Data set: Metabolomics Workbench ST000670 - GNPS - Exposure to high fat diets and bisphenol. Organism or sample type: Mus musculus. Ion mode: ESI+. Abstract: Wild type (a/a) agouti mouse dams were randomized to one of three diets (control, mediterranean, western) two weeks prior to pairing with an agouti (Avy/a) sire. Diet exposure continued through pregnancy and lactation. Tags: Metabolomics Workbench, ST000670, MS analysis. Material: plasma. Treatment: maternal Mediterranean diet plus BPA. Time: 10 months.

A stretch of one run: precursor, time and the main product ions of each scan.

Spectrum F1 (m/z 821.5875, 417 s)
[184.0721, 545]
[185.0749, 47]
[649.5142, 118]
[773.4998, 153]
[786.6098, 63]
[787.6083, 36]
[788.6140, 33]
[810.6005, 1000]
[811.6038, 282]
[812.6008, 103]
[813.6096, 138]
[814.6087, 140]
[815.6182, 401]
[816.6158, 236]

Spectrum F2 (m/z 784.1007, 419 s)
[124.9996, 22]
[184.0731, 1000]
[185.0763, 57]

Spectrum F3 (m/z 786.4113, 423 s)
[86.0977, 33]
[124.9998, 81]
[184.0728, 1000]
[184.8508, 31]
[184.8637, 47]
[184.9597, 80]
[185.0656, 69]
[185.1672, 58]
[186.0769, 19]
[502.3274, 26]
[506.3582, 19]
[524.3694, 68]
[603.5311, 27]
[784.0802, 229]

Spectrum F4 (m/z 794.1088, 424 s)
[124.9999, 17]
[184.0734, 648]
[185.0765, 131]
[186.0769, 51]
[367.3205, 15]
[653.5500, 305]
[760.5842, 63]
[786.6028, 13]
[787.6020, 22]
[788.6055, 1000]

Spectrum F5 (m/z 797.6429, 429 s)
[184.0734, 1000]
[185.0762, 74]
[774.6005, 584]
[795.0652, 26]

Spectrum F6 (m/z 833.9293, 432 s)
[125.0005, 10]
[184.0733, 557]
[185.0753, 13]
[629.5518, 11]
[650.5211, 35]
[651.5308, 90]
[746.6055, 15]
[774.5095, 38]
[775.5230, 92]
[812.6140, 151]
[813.6191, 159]
[814.6199, 29]
[824.6175, 1000]

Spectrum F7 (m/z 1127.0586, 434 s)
[264.2689, 100]
[282.2807, 17]
[516.5143, 65]
[532.8141, 12]
[534.5230, 1000]
[535.5253, 11]
[552.5342, 257]
[574.5169, 427]
[575.5195, 383]
[858.5894, 16]
[1104.0662, 188]
[1127.0477, 564]

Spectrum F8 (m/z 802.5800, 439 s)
[184.0733, 420]
[185.0764, 104]
[186.0781, 35]
[253.2527, 38]
[296.2961, 36]
[327.2888, 32]
[385.2748, 79]
[418.3085, 35]
[579.5339, 1000]
[661.5538, 22]
[800.0584, 18]

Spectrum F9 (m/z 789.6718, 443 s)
[86.0979, 30]
[125.0001, 77]
[184.0728, 1000]
[184.8507, 31]
[184.8644, 28]
[184.9603, 65]
[185.0753, 349]
[524.3699, 20]
[525.3730, 35]
[606.5516, 22]
[742.5320, 16]
[787.0898, 199]

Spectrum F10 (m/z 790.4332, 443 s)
[124.9996, 34]
[184.0731, 1000]
[185.0762, 340]
[186.0776, 121]
[788.0875, 68]

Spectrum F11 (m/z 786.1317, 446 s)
[124.9995, 21]
[184.0739, 1000]
[185.0763, 20]
[772.6208, 274]
[784.0863, 22]

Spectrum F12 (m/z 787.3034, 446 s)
[124.9999, 19]
[184.0739, 1000]
[185.0764, 109]
[762.5996, 20]
[784.5821, 25]
[785.5861, 28]
[785.6520, 32]

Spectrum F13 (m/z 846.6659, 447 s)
[184.0734, 175]
[788.6172, 1000]
[838.6326, 202]
[846.6675, 189]

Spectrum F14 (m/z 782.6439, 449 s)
[184.0732, 941]
[264.2680, 239]
[584.5762, 124]
[599.5002, 33]
[602.5869, 464]
[613.5532, 410]
[620.5952, 69]
[641.5776, 175]
[723.4941, 44]
[754.5754, 328]
[764.6400, 1000]
[780.0677, 34]

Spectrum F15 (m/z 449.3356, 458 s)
[59.0624, 1000]
[184.0698, 13]
[262.2497, 10]
[277.0829, 21]
[350.3536, 14]
[414.3246, 19]
[449.3391, 805]

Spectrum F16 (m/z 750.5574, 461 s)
[88.1134, 103]
[580.5355, 9]
[663.4554, 7]
[721.5057, 165]
[750.5585, 1000]

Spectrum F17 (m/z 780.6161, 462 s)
[184.0727, 107]
[294.3162, 24]
[307.3008, 39]
[389.3052, 1000]
[392.2925, 377]
[512.3128, 66]
[597.4868, 38]
[639.5709, 876]
[721.4789, 62]
[750.5575, 589]
[762.5798, 24]

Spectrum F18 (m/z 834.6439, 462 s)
[184.0732, 448]
[185.0760, 24]
[606.5524, 18]
[628.5364, 48]
[651.5294, 77]
[651.5912, 15]
[752.5284, 59]
[775.5199, 89]
[776.6224, 23]
[811.6024, 1000]

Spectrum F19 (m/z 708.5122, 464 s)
[439.2050, 40]
[495.2648, 110]
[551.3256, 141]
[607.3894, 270]
[641.5135, 75]
[663.4546, 595]
[665.5090, 37]
[665.5976, 22]
[667.2454, 19]
[685.4352, 241]
[688.4547, 23]
[688.5150, 46]
[688.5782, 39]
[708.5114, 1000]

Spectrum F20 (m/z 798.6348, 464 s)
[184.0735, 184]
[390.3055, 19]
[391.2865, 23]
[391.3081, 12]
[599.5084, 18]
[641.5886, 377]
[657.5771, 11]
[723.4881, 34]
[770.6014, 18]
[780.6672, 16]
[782.5735, 1000]
[787.6639, 19]
[798.6349, 355]

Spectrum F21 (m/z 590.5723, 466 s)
[89.0587, 26]
[133.0849, 87]
[151.0970, 15]
[177.1088, 35]
[177.1259, 29]
[195.1219, 381]
[200.2372, 21]
[377.3192, 27]
[377.3402, 28]
[391.3432, 40]
[413.2672, 366]
[443.3292, 15]
[568.3483, 12]
[590.5692, 1000]

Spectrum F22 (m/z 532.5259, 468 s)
[143.0164, 551]
[151.0959, 1000]
[190.9631, 73]
[216.9745, 94]
[264.2662, 120]
[329.2142, 384]
[347.3062, 87]
[383.3274, 591]
[409.2735, 54]
[426.2770, 82]
[426.3225, 110]
[515.4136, 854]
[528.3110, 107]
[532.5281, 912]

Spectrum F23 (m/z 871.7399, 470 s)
[184.0735, 185]
[812.5644, 21]
[813.6855, 1000]
[835.6656, 18]
[866.6622, 356]
[871.7354, 135]

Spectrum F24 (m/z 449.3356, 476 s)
[59.0627, 1000]
[149.0238, 604]
[167.0368, 16]
[209.0783, 24]
[237.0973, 25]
[279.1569, 135]
[384.8080, 49]
[391.2851, 655]
[436.2744, 52]
[436.3369, 247]
[436.3480, 168]
[449.3369, 545]

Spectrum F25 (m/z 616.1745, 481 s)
[247.2401, 12]
[257.2487, 11]
[265.2527, 19]
[313.2736, 471]
[339.2905, 490]
[413.2690, 19]
[498.1503, 14]
[557.1625, 89]
[577.5183, 1000]
[595.5267, 51]
[612.5563, 227]
[616.1777, 964]

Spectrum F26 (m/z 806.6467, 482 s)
[184.0733, 446]
[387.2888, 245]
[420.3222, 120]
[617.5098, 65]
[617.5864, 709]
[623.4982, 33]
[665.5864, 232]
[747.4911, 50]
[758.5801, 1000]
[763.5603, 42]
[804.0441, 24]

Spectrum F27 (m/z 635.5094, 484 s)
[59.0620, 94]
[147.1172, 46]
[264.2681, 625]
[282.2794, 77]
[369.3494, 602]
[558.5521, 103]
[576.5704, 1000]
[577.4344, 65]
[577.5173, 331]
[594.4645, 54]
[594.4990, 78]
[594.5826, 147]
[594.6242, 47]
[635.5165, 326]

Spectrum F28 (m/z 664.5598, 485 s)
[161.0936, 160]
[203.1064, 222]
[339.2888, 955]
[341.3042, 513]
[473.3968, 344]
[529.4579, 538]
[529.4890, 188]
[627.5302, 293]
[627.5466, 227]
[643.5259, 1000]
[645.5434, 383]
[662.4996, 185]
[662.5731, 805]
[664.5627, 712]

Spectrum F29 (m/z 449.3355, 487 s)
[59.0623, 1000]
[149.0232, 514]
[167.0326, 133]
[191.0746, 23]
[209.0809, 63]
[279.1561, 82]
[279.1732, 56]
[279.1797, 19]
[391.2841, 739]
[436.2642, 23]
[436.3440, 556]
[449.3397, 497]

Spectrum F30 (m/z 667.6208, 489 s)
[262.2536, 59]
[339.2860, 30]
[369.3515, 19]
[550.6288, 330]
[603.5352, 364]
[603.5748, 32]
[603.5928, 36]
[607.3802, 33]
[621.4437, 99]
[621.5193, 25]
[621.5468, 82]
[642.5837, 88]
[659.2619, 34]
[659.5013, 1000]
